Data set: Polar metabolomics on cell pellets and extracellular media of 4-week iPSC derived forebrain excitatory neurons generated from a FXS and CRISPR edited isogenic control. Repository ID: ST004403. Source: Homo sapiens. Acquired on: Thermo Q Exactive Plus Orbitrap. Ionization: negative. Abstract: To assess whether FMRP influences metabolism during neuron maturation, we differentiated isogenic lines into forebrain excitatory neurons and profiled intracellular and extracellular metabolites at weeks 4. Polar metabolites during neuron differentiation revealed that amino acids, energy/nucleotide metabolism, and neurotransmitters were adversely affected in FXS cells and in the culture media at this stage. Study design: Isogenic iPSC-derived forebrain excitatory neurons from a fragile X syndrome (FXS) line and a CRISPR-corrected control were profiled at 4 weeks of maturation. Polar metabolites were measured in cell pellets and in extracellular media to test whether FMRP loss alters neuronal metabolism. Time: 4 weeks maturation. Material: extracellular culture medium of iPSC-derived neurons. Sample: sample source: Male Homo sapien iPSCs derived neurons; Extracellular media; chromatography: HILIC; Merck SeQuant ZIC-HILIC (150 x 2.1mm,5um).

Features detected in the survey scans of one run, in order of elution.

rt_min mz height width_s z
0.88 225.053 1.0e5 4 -
0.88 224.069 8.7e4 3 -
0.88 244.095 8.4e4 3 -
0.90 133.065 1.2e5 73 -
0.92 121.028 3.5e5 103 -
0.97 194.905 1.9e5 63 -
1.00 158.081 9.9e4 70 -
1.09 170.996 1.7e5 68 -
1.22 116.927 3.6e5 55 -
1.24 134.046 2.5e5 6 -
1.36 100.984 1.3e5 70 -
1.41 134.046 2.6e5 10 -
1.41 96.976 9.2e4 71 -
1.43 117.020 1.3e5 13 -
1.51 228.932 1.1e5 68 -
1.53 172.957 3.5e5 63 -
1.60 154.946 1.3e5 61 -
1.75 162.959 2.0e5 74 -
1.77 117.020 1.4e5 25 -
1.80 206.046 8.8e4 63 -
1.85 76.003 1.6e5 16 -
1.85 143.035 1.2e5 25 -
1.85 97.003 1.0e5 17 -
1.87 146.054 1.9e5 25 -
1.87 188.057 1.6e5 25 -
1.87 76.987 1.6e5 7 -
1.87 148.062 1.1e5 38 -
1.87 241.084 1.0e5 16 -
1.87 115.014 9.9e4 15 -
1.87 172.051 9.7e4 23 -
1.87 226.073 9.0e4 23 -
1.87 187.073 8.8e4 22 -
1.87 172.070 8.8e4 30 -
1.87 132.039 8.7e4 25 -
1.89 309.175 1.8e5 10 1
1.89 182.047 1.2e5 25 -
1.92 80.010 9.3e4 68 -
1.92 307.159 8.9e4 9 -
1.92 240.058 2.9e5 11 1
1.92 314.078 2.3e5 10 -
1.92 279.164 1.2e5 9 -
1.94 149.009 3.4e5 12 -
1.94 315.076 1.7e5 9 -
1.97 297.047 4.7e5 13 -
1.97 166.040 2.9e5 16 -
1.97 224.027 1.8e5 11 -
1.97 371.066 1.3e5 10 1
1.97 279.233 8.6e4 11 1
1.97 249.186 4.7e5 9 -
1.99 251.202 7.0e5 9 1
1.99 241.217 3.3e5 13 1
1.99 268.068 1.5e5 7 -
1.99 199.073 1.3e5 19 -
1.99 100.998 1.0e5 6 -
1.99 218.104 9.5e4 26 -
1.99 298.047 9.4e4 12 -
2.00 248.080 4.6e5 10 2
2.00 252.073 2.9e5 7 -
2.00 449.152 1.6e5 7 1
2.01 236.096 7.0e5 5 1
2.01 225.186 5.3e5 7 1
2.01 213.186 4.4e5 11 -
2.01 353.049 1.7e5 7 1
2.01 239.202 1.6e5 9 -
2.01 254.221 1.6e5 9 -
2.01 223.170 1.2e5 7 -
2.01 297.244 1.0e5 9 1
2.02 269.212 2.0e5 16 -
2.04 94.003 3.2e5 9 -
2.04 117.020 2.2e5 13 -
2.04 160.062 1.6e5 23 -
2.04 270.208 1.5e5 7 1
2.04 72.992 1.1e5 7 -
2.04 295.228 9.0e4 9 -
2.04 269.140 3.7e5 11 1
2.04 367.064 1.7e5 10 -
2.04 271.228 1.1e5 7 -
2.06 468.016 2.2e5 8 -
2.06 197.154 1.4e5 6 -
2.06 385.166 1.3e5 7 -
2.07 265.108 4.2e5 9 -
2.09 104.253 3.7e5 6 -
2.09 185.154 2.5e5 11 -
2.11 468.464 5.8e5 7 -
2.11 78.956 4.1e5 11 -
2.11 500.118 3.9e5 7 -
2.11 211.134 2.8e5 10 -
2.11 97.044 2.4e5 7 -
2.11 263.033 2.0e5 6 -
2.11 490.111 2.0e5 20 -
2.13 87.041 5.0e5 10 -
2.13 552.113 4.3e5 18 -
2.13 104.141 3.7e5 8 -
2.13 117.284 3.3e5 10 -
2.13 104.366 1.4e5 8 -
2.14 468.447 5.9e5 3 -
2.16 78.955 4.5e5 7 -
2.16 420.069 3.4e5 17 -
2.16 236.078 1.3e5 11 -
2.16 499.110 6.4e5 7 -
